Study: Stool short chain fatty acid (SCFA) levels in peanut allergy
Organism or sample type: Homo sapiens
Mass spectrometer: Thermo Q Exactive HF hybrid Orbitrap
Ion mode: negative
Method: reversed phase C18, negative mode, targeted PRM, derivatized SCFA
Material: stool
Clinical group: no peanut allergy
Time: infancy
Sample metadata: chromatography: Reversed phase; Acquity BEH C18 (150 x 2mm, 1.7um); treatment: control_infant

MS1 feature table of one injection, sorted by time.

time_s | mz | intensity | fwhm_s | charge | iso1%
396 | 189.0166 | 4.8e3 | 5 | - | -
396 | 217.8655 | 2.0e4 | 62 | - | -
396 | 165.0187 | 7.3e3 | 24 | - | -
396 | 400.1120 | 7.1e3 | 2 | - | -
396 | 187.8733 | 5.5e3 | 5 | - | -
397 | 365.8899 | 9.6e3 | 14 | - | -
397 | 178.9937 | 6.2e3 | 21 | - | -
397 | 194.9665 | 5.5e3 | 7 | - | -
397 | 434.8739 | 5.1e3 | 15 | - | -
397 | 214.9485 | 5.5e3 | 22 | - | -
397 | 323.9388 | 5.3e3 | 23 | - | -
398 | 168.9055 | 6.4e3 | 6 | - | -
398 | 207.9759 | 5.3e3 | 30 | - | -
398 | 291.8656 | 4.8e3 | 12 | - | -
398 | 199.8991 | 9.7e3 | 3 | - | -
398 | 300.9197 | 6.1e3 | 14 | - | -
398 | 255.0110 | 5.6e3 | 3 | - | -
399 | 182.9212 | 2.7e4 | 6 | 1 | 14
399 | 235.9904 | 1.3e4 | 11 | - | -
399 | 211.0462 | 7.2e3 | 4 | - | -
399 | 168.9197 | 5.8e3 | 56 | - | -
399 | 483.8552 | 5.6e3 | 4 | - | -
399 | 324.9087 | 5.4e3 | 7 | - | -
399 | 299.9351 | 4.6e3 | 2 | - | -
399 | 174.9155 | 2.1e4 | 2 | - | -
399 | 309.9639 | 1.4e4 | 3 | - | -
399 | 235.8634 | 1.2e4 | 2 | - | -
399 | 180.9305 | 1.0e4 | 2 | - | -
399 | 196.9467 | 9.7e3 | 13 | - | -
399 | 263.1505 | 5.0e3 | 5 | - | -
399 | 441.8936 | 4.8e3 | 6 | - | -
399 | 348.8599 | 4.6e3 | 6 | - | -
399 | 401.8834 | 6.6e3 | 5 | - | -
399 | 168.9056 | 6.4e3 | 4 | - | -
399 | 288.9151 | 5.4e3 | 26 | - | -
399 | 231.9557 | 4.7e3 | 6 | - | -
399 | 252.0992 | 6.8e3 | 3 | - | -
399 | 243.0108 | 6.3e3 | 12 | - | -
399 | 207.9843 | 6.0e3 | 11 | - | -
399 | 315.8644 | 6.0e3 | 13 | - | -
400 | 249.0321 | 8.7e3 | 3 | - | -
400 | 421.8430 | 6.0e3 | 15 | - | -
400 | 272.9447 | 6.0e3 | 10 | - | -
400 | 318.8755 | 5.0e3 | 4 | - | -
400 | 392.8472 | 6.5e3 | 13 | - | -
401 | 481.8776 | 5.5e3 | 21 | - | -
401 | 240.9031 | 4.7e3 | 4 | - | -
401 | 199.8993 | 1.2e4 | 2 | - | -
401 | 469.9139 | 7.7e3 | 22 | - | -
401 | 242.8761 | 6.3e3 | 10 | - | -
401 | 232.9869 | 5.2e3 | 2 | - | -
401 | 179.9807 | 4.8e3 | 5 | - | -
401 | 160.9148 | 4.7e3 | 6 | - | -
401 | 162.8385 | 7.3e3 | 33 | - | -
401 | 226.9005 | 5.7e3 | 2 | - | -
402 | 215.0098 | 2.5e4 | 2 | - | -
402 | 354.8967 | 4.8e3 | 5 | - | -
402 | 238.0471 | 1.5e4 | 4 | - | -
402 | 433.2410 | 1.4e4 | 3 | - | -
402 | 235.8614 | 1.4e4 | 10 | - | -
402 | 187.8885 | 5.8e3 | 24 | - | -
403 | 385.2241 | 2.7e4 | 3 | - | -
403 | 174.9142 | 2.2e4 | 5 | - | -
403 | 448.2200 | 1.1e4 | 4 | - | -
403 | 421.2009 | 6.2e3 | 2 | - | -
403 | 256.9375 | 5.0e3 | 30 | - | -
403 | 199.8990 | 9.7e3 | 4 | - | -
403 | 422.9457 | 5.4e3 | 11 | - | -
403 | 341.1109 | 4.9e3 | 3 | - | -
403 | 278.1152 | 2.1e4 | 4 | - | -
403 | 411.8556 | 5.8e3 | 17 | - | -
403 | 444.8923 | 5.0e3 | 2 | - | -
403 | 290.8740 | 4.7e3 | 5 | - | -
404 | 427.1527 | 9.1e3 | 2 | - | -
404 | 364.1572 | 8.7e3 | 2 | - | -
404 | 155.0707 | 4.6e3 | 6 | - | -
405 | 277.0675 | 8.4e3 | 7 | - | -
405 | 271.0506 | 6.2e3 | 7 | - | -
405 | 355.8940 | 5.5e3 | 7 | - | -
406 | 174.9967 | 2.4e4 | 5 | - | -
406 | 296.0893 | 1.7e4 | 3 | - | -
406 | 235.9906 | 1.3e4 | 6 | - | -
406 | 292.1310 | 1.0e4 | 3 | - | -
406 | 196.9467 | 8.0e3 | 7 | - | -
406 | 243.0108 | 7.2e3 | 8 | - | -
406 | 264.0631 | 6.4e3 | 3 | - | -
406 | 180.8129 | 6.3e3 | 2 | - | -
406 | 243.1240 | 6.1e3 | 14 | - | -
406 | 207.9841 | 6.1e3 | 8 | - | -
406 | 317.8928 | 5.5e3 | 9 | - | -
406 | 488.8952 | 7.9e3 | 61 | - | -
406 | 280.9387 | 5.2e3 | 8 | - | -
406 | 402.8995 | 6.3e3 | 5 | - | -
406 | 319.1053 | 5.3e3 | 2 | - | -
406 | 303.9326 | 4.7e3 | 2 | - | -
406 | 159.8862 | 5.2e3 | 10 | - | -
406 | 363.8894 | 5.1e3 | 7 | - | -
407 | 187.8732 | 6.0e3 | 10 | - | -
407 | 345.8649 | 5.1e3 | 7 | - | -
407 | 155.8735 | 7.4e3 | 17 | - | -
407 | 354.8971 | 5.7e3 | 5 | - | -
407 | 235.9626 | 5.2e3 | 4 | - | -
407 | 264.9097 | 5.0e3 | 2 | - | -
407 | 199.8991 | 1.1e4 | 6 | - | -
407 | 192.9708 | 6.9e3 | 6 | - | -
407 | 289.8908 | 4.9e3 | 4 | - | -
407 | 261.8514 | 6.8e3 | 45 | - | -
407 | 183.9128 | 4.9e3 | 5 | - | -
407 | 237.9078 | 4.8e3 | 4 | - | -
408 | 173.9257 | 1.4e4 | 41 | - | -
408 | 160.8414 | 8.2e3 | 32 | - | -
408 | 210.9296 | 5.3e3 | 3 | - | -
408 | 182.9212 | 2.5e4 | 10 | - | -
408 | 228.9942 | 5.9e3 | 7 | - | -
408 | 339.9125 | 1.0e4 | 6 | - | -
408 | 235.9922 | 9.8e3 | 1 | - | -
408 | 181.0171 | 8.8e3 | 2 | - | -
408 | 151.0393 | 7.0e3 | 62 | - | -
409 | 165.0299 | 1.2e4 | 3 | - | -
409 | 199.8994 | 1.1e4 | 5 | - | -
409 | 365.8899 | 7.2e3 | 2 | - | -
409 | 324.9432 | 6.9e3 | 35 | - | -
409 | 283.9298 | 4.9e3 | 9 | - | -
409 | 231.9556 | 4.8e3 | 5 | - | -
409 | 315.0589 | 1.3e4 | 3 | - | -
409 | 229.8744 | 1.2e4 | 64 | - | -
409 | 472.1596 | 6.2e3 | 2 | - | -
409 | 182.9215 | 2.3e4 | 2 | - | -
409 | 174.9965 | 2.3e4 | 4 | - | -
409 | 181.0154 | 1.1e4 | 3 | - | -
409 | 173.1179 | 5.7e3 | 42 | - | -
409 | 272.9447 | 5.5e3 | 3 | - | -
409 | 204.9367 | 5.4e3 | 27 | - | -
410 | 210.9835 | 1.2e4 | 65 | - | -
410 | 423.8438 | 5.7e3 | 3 | - | -
410 | 308.9076 | 5.2e3 | 7 | - | -
410 | 220.9129 | 6.0e3 | 18 | - | -
410 | 163.8968 | 4.7e3 | 6 | - | -
410 | 442.8949 | 1.4e4 | 6 | - | -
410 | 325.8628 | 9.7e3 | 16 | - | -
410 | 447.9103 | 7.0e3 | 33 | - | -
410 | 276.9227 | 6.1e3 | 10 | - | -
410 | 162.9819 | 5.5e3 | 13 | - | -
410 | 468.8977 | 5.4e3 | 6 | - | -
410 | 165.9300 | 5.2e3 | 4 | - | -
410 | 492.8067 | 5.1e3 | 6 | - | -
410 | 164.9987 | 4.9e3 | 7 | - | -
410 | 366.8881 | 4.8e3 | 5 | - | -
411 | 235.8615 | 1.4e4 | 8 | - | -
411 | 320.0506 | 9.8e3 | 5 | - | -
411 | 229.9374 | 9.7e3 | 24 | - | -
411 | 174.0016 | 9.4e3 | 34 | - | -
411 | 398.8874 | 7.3e3 | 41 | - | -
411 | 166.9427 | 7.3e3 | 9 | - | -
411 | 344.9798 | 7.0e3 | 5 | - | -
411 | 271.9024 | 5.2e3 | 9 | - | -
411 | 174.9141 | 2.6e4 | 9 | - | -
411 | 436.8780 | 1.6e4 | 65 | - | -
411 | 222.9837 | 1.0e4 | 63 | - | -
411 | 246.8866 | 9.2e3 | 34 | - | -
411 | 414.8907 | 8.7e3 | 15 | - | -
411 | 297.1535 | 7.7e3 | 17 | - | -
411 | 301.0311 | 6.9e3 | 4 | - | -
411 | 227.0925 | 6.8e3 | 6 | - | -
411 | 166.0137 | 5.5e3 | 3 | - | -
411 | 193.0503 | 5.5e3 | 13 | - | -
411 | 278.0787 | 8.5e3 | 2 | - | -
411 | 187.8885 | 6.7e3 | 5 | - | -
411 | 325.9070 | 6.1e3 | 17 | - | -
411 | 259.9197 | 5.7e3 | 17 | - | -
412 | 489.8720 | 7.0e3 | 61 | - | -
412 | 250.9651 | 1.6e4 | 2 | - | -
412 | 325.1849 | 1.1e4 | 2 | - | -
412 | 222.9617 | 8.7e3 | 2 | - | -
412 | 244.9481 | 2.1e4 | 2 | - | -
412 | 308.9169 | 1.8e4 | 68 | - | -
412 | 373.9058 | 1.3e4 | 3 | - | -
412 | 280.0078 | 9.3e3 | 3 | - | -
413 | 297.1369 | 2.8e4 | 6 | - | -
413 | 349.9955 | 2.3e4 | 6 | - | -
413 | 354.0329 | 1.9e4 | 4 | - | -
413 | 224.9214 | 1.8e4 | 16 | - | -
413 | 311.0816 | 1.7e4 | 5 | - | -
413 | 396.8920 | 2.5e4 | 3 | - | -
413 | 313.9907 | 2.3e4 | 2 | - | -
413 | 383.0176 | 2.1e4 | 4 | - | -
413 | 187.9416 | 1.6e4 | 3 | - | -
413 | 320.0241 | 1.5e4 | 3 | - | -
413 | 294.8856 | 1.1e4 | 53 | - | -
414 | 487.9856 | 2.6e4 | 2 | - | -
414 | 304.1436 | 2.5e4 | 3 | - | -
414 | 169.0915 | 2.4e4 | 4 | - | -
414 | 197.1090 | 2.1e4 | 2 | - | -
414 | 257.9193 | 1.8e4 | 4 | - | -
414 | 313.0295 | 2.8e4 | 5 | - | -
414 | 359.0355 | 2.6e4 | 4 | - | -
414 | 356.0319 | 1.8e4 | 3 | - | -
414 | 462.1876 | 1.2e4 | 4 | - | -
414 | 349.0797 | 2.6e4 | 4 | - | -
414 | 288.9538 | 2.1e4 | 6 | - | -
414 | 339.9664 | 2.0e4 | 6 | - | -
414 | 466.1937 | 1.7e4 | 3 | - | -
414 | 255.9512 | 1.6e4 | 136 | - | -
414 | 411.8944 | 1.5e4 | 9 | - | -
414 | 456.8625 | 1.2e4 | 7 | - | -
415 | 277.0972 | 2.2e4 | 5 | - | -
415 | 181.0160 | 1.5e4 | 6 | - | -
415 | 352.9198 | 1.2e4 | 3 | - | -
415 | 258.1038 | 2.0e4 | 4 | - | -
415 | 196.9469 | 1.5e4 | 4 | - | -
415 | 204.9664 | 1.4e4 | 3 | - | -
415 | 246.9654 | 1.7e4 | 8 | - | -
416 | 415.9861 | 2.0e4 | 6 | - | -
416 | 401.9263 | 1.4e4 | 60 | - | -
416 | 154.9180 | 1.6e4 | 2 | - | -
416 | 180.9286 | 1.1e4 | 2 | - | -
416 | 458.1621 | 2.9e4 | 3 | - | -
416 | 211.0918 | 2.9e4 | 4 | - | -
416 | 159.9786 | 2.1e4 | 2 | - | -
416 | 240.9111 | 1.9e4 | 2 | - | -
416 | 257.9193 | 1.4e4 | 8 | - | -
416 | 174.9967 | 2.5e4 | 5 | - | -
416 | 292.9095 | 1.5e4 | 51 | - | -
416 | 194.9884 | 1.1e4 | 1 | - | -
416 | 174.8866 | 1.0e4 | 2 | - | -
416 | 165.0663 | 9.7e3 | 2 | - | -
416 | 460.1590 | 9.5e3 | 2 | - | -
417 | 307.8911 | 1.9e4 | 14 | - | -
417 | 209.9352 | 1.9e4 | 2 | - | -
417 | 248.9190 | 1.7e4 | 25 | - | -
417 | 170.9411 | 1.5e4 | 27 | - | -
417 | 323.9009 | 6.9e3 | 8 | - | -
417 | 169.0501 | 6.0e3 | 15 | - | -
417 | 294.9854 | 1.6e4 | 6 | - | -
417 | 180.9296 | 1.1e4 | 3 | - | -
417 | 155.0307 | 8.4e3 | 7 | - | -
418 | 342.9671 | 9.2e3 | 3 | - | -
418 | 223.9019 | 8.8e3 | 2 | - | -
418 | 324.9085 | 4.8e3 | 2 | - | -
418 | 247.9240 | 2.4e4 | 66 | - | -
418 | 352.9959 | 2.3e4 | 4 | - | -
418 | 200.9330 | 1.2e4 | 56 | - | -
418 | 180.8123 | 9.8e3 | 12 | - | -
418 | 218.3210 | 8.3e3 | 1 | - | -
418 | 267.8872 | 7.6e3 | 5 | - | -
418 | 308.9168 | 1.8e4 | 67 | - | -
418 | 325.9070 | 8.2e3 | 13 | - | -
418 | 187.9341 | 7.2e3 | 64 | - | -
418 | 274.9608 | 6.8e3 | 64 | - | -
418 | 193.0503 | 6.0e3 | 29 | - | -
418 | 323.0695 | 5.8e3 | 2 | - | -
418 | 156.9869 | 5.6e3 | 1 | - | -
418 | 306.9617 | 2.1e4 | 4 | - | -
418 | 252.9970 | 1.4e4 | 65 | - | -
418 | 164.0459 | 8.6e3 | 2 | - | -
418 | 202.9608 | 7.8e3 | 16 | - | -
418 | 155.0455 | 4.9e3 | 11 | - | -
419 | 166.9073 | 1.3e4 | 48 | - | -
419 | 321.9431 | 9.2e3 | 47 | - | -
419 | 197.9228 | 8.0e3 | 37 | - | -
419 | 416.8475 | 7.1e3 | 2 | - | -
419 | 366.8882 | 7.0e3 | 64 | - | -
419 | 239.1291 | 7.0e3 | 64 | - | -
419 | 400.9101 | 6.5e3 | 3 | - | -
419 | 165.9301 | 5.9e3 | 3 | - | -
419 | 240.9031 | 5.3e3 | 8 | - | -
419 | 288.9151 | 4.6e3 | 3 | - | -
419 | 174.9973 | 2.3e4 | 4 | - | -
419 | 429.8605 | 9.1e3 | 4 | - | -
419 | 424.8191 | 9.0e3 | 38 | - | -
419 | 301.0311 | 6.5e3 | 33 | - | -
419 | 276.9802 | 5.0e3 | 3 | - | -
419 | 209.0793 | 1.0e4 | 9 | - | -
419 | 172.9292 | 6.9e3 | 15 | - | -
420 | 245.1608 | 7.2e3 | 64 | - | -
420 | 324.9432 | 6.7e3 | 25 | - | -
420 | 263.8897 | 5.9e3 | 5 | - | -
420 | 298.8879 | 5.6e3 | 4 | - | -
420 | 332.9327 | 5.3e3 | 6 | - | -
420 | 235.9904 | 9.5e3 | 2 | - | -
420 | 415.8674 | 6.0e3 | 5 | - | -
420 | 167.0708 | 5.5e3 | 52 | - | -
420 | 441.8935 | 5.0e3 | 3 | - | -
420 | 271.9024 | 4.6e3 | 6 | - | -
421 | 249.9194 | 8.2e3 | 33 | - | -
421 | 265.9111 | 7.4e3 | 64 | - | -
421 | 224.9134 | 6.4e3 | 62 | - | -
421 | 215.0098 | 1.9e4 | 3 | - | -
421 | 174.9956 | 1.7e4 | 2 | - | -
421 | 171.0195 | 6.5e3 | 3 | - | -
421 | 308.9076 | 5.0e3 | 12 | - | -
422 | 354.8963 | 5.6e3 | 8 | - | -
422 | 199.8992 | 1.1e4 | 6 | - | -
422 | 174.9146 | 2.2e4 | 7 | - | -
422 | 235.8624 | 1.2e4 | 5 | - | -
422 | 339.9103 | 8.0e3 | 6 | - | -
422 | 226.9276 | 7.5e3 | 8 | - | -
422 | 311.0722 | 6.5e3 | 3 | - | -
422 | 153.9812 | 5.1e3 | 4 | - | -
422 | 187.8885 | 5.2e3 | 9 | - | -
422 | 444.8919 | 4.7e3 | 3 | - | -
423 | 420.8605 | 5.2e3 | 37 | - | -
423 | 273.9238 | 9.5e3 | 28 | - | -
423 | 355.8559 | 7.7e3 | 7 | - | -
423 | 363.8766 | 6.3e3 | 13 | - | -
423 | 250.1452 | 1.1e4 | 65 | - | -
423 | 193.9264 | 5.7e3 | 5 | - | -
424 | 438.8748 | 7.2e3 | 54 | - | -
424 | 243.0111 | 6.0e3 | 6 | - | -
424 | 207.9759 | 5.9e3 | 33 | - | -
424 | 475.8609 | 5.5e3 | 3 | - | -
424 | 416.8477 | 5.2e3 | 3 | - | -
424 | 442.1491 | 2.2e4 | 3 | 1 | 24
424 | 181.0160 | 1.0e4 | 6 | - | -
425 | 215.0098 | 2.6e4 | 2 | - | -
425 | 174.9967 | 2.1e4 | 6 | - | -
425 | 384.8632 | 6.6e3 | 6 | - | -
425 | 235.9908 | 1.2e4 | 6 | - | -
425 | 160.8414 | 7.6e3 | 63 | - | -
425 | 182.9213 | 2.2e4 | 22 | - | -
425 | 199.8995 | 1.0e4 | 2 | - | -
425 | 157.0863 | 7.3e3 | 47 | - | -
425 | 184.8893 | 5.0e3 | 17 | - | -
425 | 298.8880 | 5.6e3 | 3 | - | -
425 | 323.9388 | 5.5e3 | 18 | - | -
426 | 223.0284 | 5.9e3 | 2 | - | -
426 | 207.9187 | 1.1e4 | 63 | - | -
426 | 287.0450 | 9.6e3 | 3 | - | -
426 | 310.1053 | 6.3e3 | 2 | - | -
426 | 241.0392 | 5.4e3 | 2 | - | -
426 | 318.8756 | 5.4e3 | 5 | - | -
426 | 342.8255 | 5.0e3 | 2 | - | -
426 | 492.8067 | 4.9e3 | 16 | - | -
426 | 189.0166 | 4.8e3 | 16 | - | -
426 | 237.9078 | 5.1e3 | 9 | - | -
426 | 196.9437 | 4.8e3 | 12 | - | -
426 | 254.9419 | 4.7e3 | 5 | - | -
427 | 282.9542 | 1.0e4 | 43 | - | -
427 | 220.9129 | 4.7e3 | 4 | - | -
427 | 174.9143 | 2.3e4 | 5 | - | -
427 | 301.9187 | 2.1e4 | 66 | - | -
427 | 235.8616 | 1.3e4 | 4 | - | -
427 | 180.9296 | 1.2e4 | 11 | - | -
427 | 199.8993 | 9.8e3 | 2 | - | -
427 | 178.9937 | 5.6e3 | 34 | - | -
427 | 154.0139 | 4.9e3 | 3 | - | -
427 | 339.9124 | 7.5e3 | 5 | - | -
427 | 188.9072 | 7.3e3 | 48 | - | -
427 | 160.9148 | 4.7e3 | 12 | - | -
428 | 392.8704 | 6.2e3 | 63 | - | -
428 | 241.8827 | 1.8e4 | 66 | - | -
428 | 166.0139 | 4.9e3 | 4 | - | -
429 | 333.9388 | 2.9e4 | 141 | - | -
429 | 227.0926 | 1.6e4 | 29 | - | -
429 | 363.8702 | 8.4e3 | 37 | - | -
429 | 339.9107 | 6.3e3 | 3 | - | -
429 | 422.9459 | 5.8e3 | 9 | - | -
429 | 292.8709 | 4.9e3 | 4 | - | -
429 | 337.8948 | 4.8e3 | 4 | - | -
429 | 316.9068 | 5.3e3 | 5 | - | -
429 | 356.9248 | 5.1e3 | 3 | - | -
429 | 375.8443 | 1.1e4 | 34 | - | -
429 | 352.8728 | 7.3e3 | 61 | - | -
429 | 468.8978 | 4.8e3 | 6 | - | -
430 | 168.9233 | 9.5e3 | 28 | - | -
430 | 198.9224 | 6.5e3 | 15 | - | -
430 | 191.1074 | 6.4e3 | 18 | - | -
430 | 402.8996 | 5.4e3 | 27 | - | -
430 | 184.9500 | 4.9e3 | 5 | - | -
430 | 354.8964 | 4.8e3 | 3 | - | -
430 | 303.9326 | 4.8e3 | 3 | - | -
430 | 181.0159 | 1.1e4 | 6 | - | -
430 | 339.9098 | 8.9e3 | 16 | - | -
430 | 350.8590 | 7.9e3 | 64 | - | -
430 | 453.9275 | 5.7e3 | 6 | - | -
430 | 171.0195 | 5.6e3 | 14 | - | -
431 | 218.9703 | 7.3e3 | 34 | - | -
431 | 249.0305 | 5.0e3 | 7 | - | -
431 | 384.8758 | 5.8e3 | 12 | - | -
431 | 174.9966 | 2.3e4 | 7 | - | -
431 | 235.9905 | 1.3e4 | 7 | - | -
431 | 199.8992 | 1.1e4 | 6 | - | -
431 | 243.0109 | 7.0e3 | 7 | - | -
431 | 207.9841 | 5.3e3 | 6 | - | -
431 | 396.8827 | 4.7e3 | 8 | - | -
431 | 489.8720 | 6.8e3 | 47 | - | -
432 | 276.9227 | 6.0e3 | 21 | - | -
432 | 166.9428 | 5.6e3 | 4 | - | -
432 | 443.8319 | 5.5e3 | 21 | - | -
432 | 220.9129 | 5.4e3 | 15 | - | -
432 | 382.9122 | 5.1e3 | 5 | - | -
432 | 180.0411 | 2.6e4 | 3 | - | -
432 | 324.8829 | 9.3e3 | 33 | - | -
432 | 462.8798 | 9.1e3 | 65 | - | -
432 | 180.8126 | 7.3e3 | 14 | - | -
432 | 317.8928 | 5.8e3 | 8 | - | -
432 | 282.9501 | 1.2e4 | 18 | - | -
432 | 172.8675 | 5.1e3 | 28 | - | -
433 | 215.0098 | 2.1e4 | 3 | - | -
433 | 158.0145 | 5.1e3 | 26 | - | -
